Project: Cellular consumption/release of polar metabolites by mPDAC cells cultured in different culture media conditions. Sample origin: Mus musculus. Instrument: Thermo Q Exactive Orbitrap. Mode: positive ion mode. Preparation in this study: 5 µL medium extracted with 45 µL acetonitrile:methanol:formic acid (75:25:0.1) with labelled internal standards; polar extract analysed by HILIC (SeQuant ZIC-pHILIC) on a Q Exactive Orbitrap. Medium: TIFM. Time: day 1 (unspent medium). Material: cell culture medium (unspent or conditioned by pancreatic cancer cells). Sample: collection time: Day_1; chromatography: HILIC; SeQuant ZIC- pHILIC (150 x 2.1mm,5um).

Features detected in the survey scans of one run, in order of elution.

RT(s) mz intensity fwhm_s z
277 232.155 2.7e5 23 1
277 239.150 4.7e4 7 -
277 229.098 3.9e4 19 -
279 173.092 4.2e4 19 -
279 185.105 4.1e4 16 -
280 178.108 1.9e5 16 -
281 142.134 4.5e4 74 -
281 164.137 4.2e4 75 -
282 268.151 5.1e4 22 -
283 166.090 3.3e5 13 -
283 282.166 1.2e5 17 -
286 268.143 1.1e5 18 -
287 141.073 1.4e5 6 -
287 250.140 1.1e5 17 -
287 264.145 5.1e4 32 -
287 556.442 3.9e4 75 -
288 326.127 5.5e4 17 -
288 141.066 4.7e4 57 -
288 201.113 4.5e4 10 -
288 165.079 4.5e4 12 -
288 177.116 4.3e4 16 -
289 105.043 5.6e5 20 -
289 324.126 1.9e5 18 -
289 141.084 1.4e5 12 -
289 142.086 1.0e5 12 -
289 158.118 7.1e4 19 -
289 187.108 4.6e4 72 -
289 119.100 4.5e4 13 -
289 314.180 3.8e4 64 -
291 140.076 6.9e5 16 -
291 115.087 2.8e5 13 -
291 182.106 1.5e5 16 -
291 327.125 1.1e5 17 -
291 152.057 4.0e4 12 -
291 137.059 3.8e4 15 -
292 142.076 3.1e5 16 -
292 175.145 1.7e5 15 -
292 200.103 4.2e4 5 -
292 165.105 4.1e4 24 -
292 261.160 4.1e4 36 -
292 358.236 4.0e4 11 -
293 162.105 1.5e5 15 -
293 164.121 1.0e5 17 -
293 419.317 6.1e4 40 -
293 196.066 5.6e4 12 -
293 334.311 3.9e4 15 -
294 144.928 4.9e4 34 -
295 134.027 4.7e5 14 -
295 444.895 4.2e4 75 -
297 206.123 2.3e5 19 -
297 168.946 6.4e4 34 -
297 225.124 5.7e4 84 -
297 522.873 5.5e4 23 -
297 179.113 4.1e4 6 -
298 210.134 5.9e5 16 -
298 258.171 1.1e5 11 -
298 518.902 4.0e4 78 -
299 158.093 9.6e4 12 -
299 496.422 6.0e4 21 -
299 244.141 5.9e4 13 -
299 256.176 5.7e4 7 -
299 133.064 4.2e4 10 -
300 181.109 1.0e6 14 -
300 700.628 1.0e5 92 -
300 135.067 7.4e4 10 -
302 172.097 9.2e4 87 -
303 128.954 3.6e5 51 -
303 332.332 1.2e5 18 -
303 798.694 1.0e5 7 -
303 139.018 6.1e4 17 -
303 180.102 5.9e4 11 -
304 86.071 8.6e5 6 -
304 117.080 4.1e5 14 -
304 152.048 3.8e5 119 -
304 132.077 2.4e5 87 -
304 440.386 1.5e5 91 -
304 213.124 7.6e4 10 -
304 125.091 7.3e4 11 -
305 117.096 2.4e5 12 -
305 159.558 1.7e5 11 -
305 74.228 9.8e4 13 -
305 211.764 8.2e4 11 -
306 451.402 8.4e5 19 -
306 117.089 4.8e5 14 -
306 99.056 3.3e5 113 -
306 647.459 2.3e5 13 -
306 865.321 2.1e5 8 -
306 271.360 1.8e5 10 -
306 335.018 1.7e5 6 -
306 188.445 1.4e5 19 -
306 164.067 1.1e5 12 -
306 112.087 1.0e5 7 -
306 173.116 1.0e5 21 -
306 74.539 9.5e4 20 -
306 165.625 9.2e4 20 -
306 98.830 8.8e4 11 -
307 155.093 9.2e5 14 -
307 118.082 8.8e5 14 -
307 95.061 4.1e5 48 -
307 249.108 2.7e5 13 -
